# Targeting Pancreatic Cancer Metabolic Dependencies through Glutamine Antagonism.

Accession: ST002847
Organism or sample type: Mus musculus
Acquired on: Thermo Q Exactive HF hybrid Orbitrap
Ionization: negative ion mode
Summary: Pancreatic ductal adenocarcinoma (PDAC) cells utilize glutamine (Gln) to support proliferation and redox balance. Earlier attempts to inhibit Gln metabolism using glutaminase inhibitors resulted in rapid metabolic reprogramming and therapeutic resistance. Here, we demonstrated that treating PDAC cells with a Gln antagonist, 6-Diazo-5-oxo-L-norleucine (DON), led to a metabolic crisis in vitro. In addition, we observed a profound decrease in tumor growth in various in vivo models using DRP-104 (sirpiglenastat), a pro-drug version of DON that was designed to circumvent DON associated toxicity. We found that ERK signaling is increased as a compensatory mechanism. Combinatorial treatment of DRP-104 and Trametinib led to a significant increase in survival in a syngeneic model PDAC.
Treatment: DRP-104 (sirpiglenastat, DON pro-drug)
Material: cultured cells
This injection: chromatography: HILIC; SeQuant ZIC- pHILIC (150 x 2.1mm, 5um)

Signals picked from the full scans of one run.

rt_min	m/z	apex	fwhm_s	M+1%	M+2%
1.97	107.035	4.5e4	7	-	-
1.99	106.040	1.7e5	5	-	-
1.99	166.092	8.7e4	69	-	-
1.99	214.832	8.4e4	90	-	-
1.99	94.996	4.5e4	42	-	-
1.99	166.016	4.2e4	12	-	-
2.05	162.959	3.3e4	16	-	-
2.05	339.097	2.8e4	115	-	-
2.07	154.946	1.1e5	17	-	-
2.07	212.834	7.5e4	91	-	-
2.12	134.864	6.0e4	7	-	-
2.12	166.091	4.9e4	10	-	-
2.14	107.035	1.5e5	4	-	-
2.14	132.867	1.2e5	9	-	-
2.14	134.864	6.3e4	7	-	-
2.14	224.803	2.9e4	90	-	-
2.14	109.039	2.7e4	9	-	-
2.16	91.036	2.9e4	7	-	-
2.19	121.898	4.3e4	14	-	-
2.19	465.125	2.9e4	13	-	-
2.23	580.362	3.1e4	14	-	-
2.25	835.531	1.7e5	24	54	17
2.25	379.752	1.1e5	15	38	-
2.25	913.577	9.6e4	24	55	29
2.25	463.264	7.9e4	13	48	-
2.25	462.256	4.6e4	11	56	-
2.25	812.542	4.1e4	29	-	-
2.25	732.479	4.0e4	15	51	-
2.25	121.872	3.9e4	11	-	-
2.25	810.527	3.8e4	26	61	-
2.25	77.999	3.6e4	11	-	-
2.25	485.362	3.6e4	13	-	-
2.28	857.516	1.9e5	19	50	-
2.28	499.378	1.6e5	17	29	-
2.28	771.516	1.4e5	17	46	-
2.28	392.760	1.1e5	15	33	-
2.28	833.516	1.1e5	19	60	-
2.28	911.562	1.0e5	22	51	-
2.28	869.551	9.1e4	17	58	-
2.28	799.547	8.7e4	17	53	-
